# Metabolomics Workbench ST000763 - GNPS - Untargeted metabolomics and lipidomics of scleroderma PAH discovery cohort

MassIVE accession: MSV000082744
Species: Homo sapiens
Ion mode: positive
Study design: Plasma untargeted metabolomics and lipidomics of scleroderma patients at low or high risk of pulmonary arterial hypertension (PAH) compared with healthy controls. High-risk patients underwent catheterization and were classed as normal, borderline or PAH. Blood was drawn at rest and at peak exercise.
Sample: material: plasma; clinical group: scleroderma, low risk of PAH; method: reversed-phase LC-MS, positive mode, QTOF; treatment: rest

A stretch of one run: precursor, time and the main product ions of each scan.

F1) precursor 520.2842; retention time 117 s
peak(503.2539, 100) | peak(447.1917, 39) | peak(313.1197, 20) | peak(520.2808, 16) | peak(369.1831, 4) | peak(184.0743, 4) | peak(171.1163, 3) | peak(283.1093, 3) | peak(227.0467, 2)

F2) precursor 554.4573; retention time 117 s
peak(554.4615, 100) | peak(451.2195, 31) | peak(496.3377, 20) | peak(509.1798, 16) | peak(327.2012, 12) | peak(453.1219, 10) | peak(510.3474, 8) | peak(537.4144, 8) | peak(457.1412, 7) | peak(513.2095, 7)

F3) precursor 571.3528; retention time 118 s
peak(372.2299, 100) | peak(371.2266, 61) | peak(133.0858, 33) | peak(554.4319, 26) | peak(89.0607, 16) | peak(177.1119, 16) | peak(455.1356, 12) | peak(571.3544, 9) | peak(134.0900, 9) | peak(511.1984, 8)

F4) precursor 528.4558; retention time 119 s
peak(329.2055, 100) | peak(328.2040, 80) | peak(511.4087, 40) | peak(327.2019, 38) | peak(133.0858, 29) | peak(511.1912, 17) | peak(89.0614, 17) | peak(469.2693, 16) | peak(134.0901, 15) | peak(177.1127, 12)

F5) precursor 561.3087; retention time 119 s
peak(561.3076, 100) | peak(59.0641, 10) | peak(532.3358, 8) | peak(473.2562, 2) | peak(543.4031, 2) | peak(473.2752, 1) | peak(517.1882, 1) | peak(244.9985, 1) | peak(264.2384, 1) | peak(517.1603, 1)

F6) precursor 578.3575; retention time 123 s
peak(533.2806, 100) | peak(119.0855, 28) | peak(120.0884, 13) | peak(532.2759, 12) | peak(399.2077, 9) | peak(88.1135, 9) | peak(264.1300, 6) | peak(398.2054, 6) | peak(263.1280, 5) | peak(133.0643, 5)

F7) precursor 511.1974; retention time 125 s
peak(511.1971, 100) | peak(455.1358, 66) | peak(184.0722, 11) | peak(493.3440, 6) | peak(185.0763, 3) | peak(104.1079, 3)

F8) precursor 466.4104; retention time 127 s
peak(466.4074, 100) | peak(449.3618, 38) | peak(431.3507, 30) | peak(413.3394, 19) | peak(403.3555, 18) | peak(239.1508, 16) | peak(395.3344, 5) | peak(389.3380, 4) | peak(421.3547, 2) | peak(312.3224, 2)

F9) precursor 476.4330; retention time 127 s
peak(476.4300, 100) | peak(296.1966, 73) | peak(295.1957, 41) | peak(356.2170, 27) | peak(100.1129, 22) | peak(355.2169, 9) | peak(356.2541, 8) | peak(416.2596, 6) | peak(313.1995, 5) | peak(416.3030, 4)

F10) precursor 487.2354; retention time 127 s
peak(487.2354, 100) | peak(235.1102, 25) | peak(281.0696, 17) | peak(217.0988, 13) | peak(151.0532, 3) | peak(427.2142, 2) | peak(149.0367, 2) | peak(430.0900, 1) | peak(179.0016, 1) | peak(427.3228, 1)

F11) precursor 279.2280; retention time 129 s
peak(149.0227, 100) | peak(98.9757, 70) | peak(201.0458, 60) | peak(159.0329, 46) | peak(158.9966, 38) | peak(219.0554, 13) | peak(219.0919, 11) | peak(205.0848, 10) | peak(219.0210, 6) | peak(183.0376, 5)

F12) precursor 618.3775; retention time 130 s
peak(618.3772, 100) | peak(88.1131, 25) | peak(531.2725, 3) | peak(558.4433, 3) | peak(559.1671, 1) | peak(119.0848, 1) | peak(397.2068, 1) | peak(88.0760, 1)

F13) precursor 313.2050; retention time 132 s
peak(295.1938, 100) | peak(149.0236, 39) | peak(91.0555, 31) | peak(205.0880, 8) | peak(121.0286, 3) | peak(133.0603, 2)

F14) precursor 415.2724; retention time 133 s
peak(295.1945, 100) | peak(355.2153, 16) | peak(415.2745, 15) | peak(355.2523, 6) | peak(119.0849, 3) | peak(313.2098, 2)

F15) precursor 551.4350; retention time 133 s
peak(295.1946, 100) | peak(551.4333, 88) | peak(534.2901, 15) | peak(119.0856, 3)

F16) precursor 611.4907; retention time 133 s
peak(551.4346, 100) | peak(295.1956, 94) | peak(524.3701, 25) | peak(594.4796, 6) | peak(576.4656, 6) | peak(355.2159, 5) | peak(611.4941, 5) | peak(558.4581, 5) | peak(184.0756, 3) | peak(569.4468, 2)

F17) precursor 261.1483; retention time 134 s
peak(98.9753, 100) | peak(160.0354, 53) | peak(159.0345, 40) | peak(99.9766, 34) | peak(189.1602, 32) | peak(159.0002, 30) | peak(140.0007, 30) | peak(219.0993, 17) | peak(140.9928, 15) | peak(201.0257, 15)

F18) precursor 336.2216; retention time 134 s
peak(295.1961, 100) | peak(336.2198, 31) | peak(319.2953, 6) | peak(319.2714, 5) | peak(319.1781, 4) | peak(193.0558, 3) | peak(257.1261, 3) | peak(205.0914, 2) | peak(84.0762, 2)

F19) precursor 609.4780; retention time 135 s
peak(546.3453, 100) | peak(551.4313, 97) | peak(295.1933, 88) | peak(184.0695, 74) | peak(510.3406, 72) | peak(592.4432, 64) | peak(592.4613, 62) | peak(574.4468, 53) | peak(549.3648, 52) | peak(551.3776, 49)

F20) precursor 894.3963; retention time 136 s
peak(894.3942, 100) | peak(638.1540, 75) | peak(594.1669, 15) | peak(546.3392, 4) | peak(521.1349, 4) | peak(547.3727, 3) | peak(546.3640, 3) | peak(656.1591, 2) | peak(616.1816, 2)

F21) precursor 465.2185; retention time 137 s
peak(331.1472, 100) | peak(235.1481, 93) | peak(220.1241, 39) | peak(465.2252, 33) | peak(223.1487, 18) | peak(237.1627, 17) | peak(345.2145, 9) | peak(281.1050, 7) | peak(197.0727, 6) | peak(313.1394, 6)

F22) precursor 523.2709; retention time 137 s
peak(523.2734, 100) | peak(59.0633, 12) | peak(403.2129, 12) | peak(505.4252, 11) | peak(184.0728, 6) | peak(469.3983, 6) | peak(331.1517, 5) | peak(487.4179, 4) | peak(506.3652, 3) | peak(505.3443, 3)

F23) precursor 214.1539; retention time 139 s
peak(214.1531, 100) | peak(197.1272, 74) | peak(127.0865, 41) | peak(155.0836, 33) | peak(113.0334, 22) | peak(85.0411, 17) | peak(172.9858, 10) | peak(141.0021, 4) | peak(127.0422, 4) | peak(86.0408, 3)

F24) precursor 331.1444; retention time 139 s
peak(331.1452, 100) | peak(235.1479, 70) | peak(220.1247, 64) | peak(314.1483, 20) | peak(149.0241, 12) | peak(91.0553, 10) | peak(98.9860, 9) | peak(237.1661, 9) | peak(205.1028, 8) | peak(225.0706, 7)

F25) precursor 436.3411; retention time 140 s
peak(436.3395, 100) | peak(391.2844, 61) | peak(149.0237, 50) | peak(279.1588, 13) | peak(167.0338, 9) | peak(261.1504, 4) | peak(419.3166, 4) | peak(281.2498, 3) | peak(113.1326, 2) | peak(275.1621, 2)

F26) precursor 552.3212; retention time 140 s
peak(552.3217, 100) | peak(88.1135, 21) | peak(496.3455, 12) | peak(511.2048, 9) | peak(184.0716, 9) | peak(331.1457, 7) | peak(235.1474, 5) | peak(535.2792, 5) | peak(455.1421, 5) | peak(535.3943, 4)

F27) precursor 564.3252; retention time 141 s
peak(564.3256, 100) | peak(331.1452, 18) | peak(235.1482, 14) | peak(505.2530, 11) | peak(529.4241, 9) | peak(547.4454, 8) | peak(423.2917, 5) | peak(282.1656, 5) | peak(237.1663, 4) | peak(422.7944, 4)

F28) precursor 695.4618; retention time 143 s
peak(554.3353, 100) | peak(695.4628, 57) | peak(580.5370, 13) | peak(413.2638, 12) | peak(554.8374, 10) | peak(104.1074, 8) | peak(635.4496, 6) | peak(605.1891, 6) | peak(562.3193, 4) | peak(262.0846, 4)

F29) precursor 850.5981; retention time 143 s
peak(850.5887, 100) | peak(546.3530, 60) | peak(465.2351, 16) | peak(487.2789, 12) | peak(568.3350, 8)

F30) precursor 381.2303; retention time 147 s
peak(321.2108, 100) | peak(381.2353, 10)
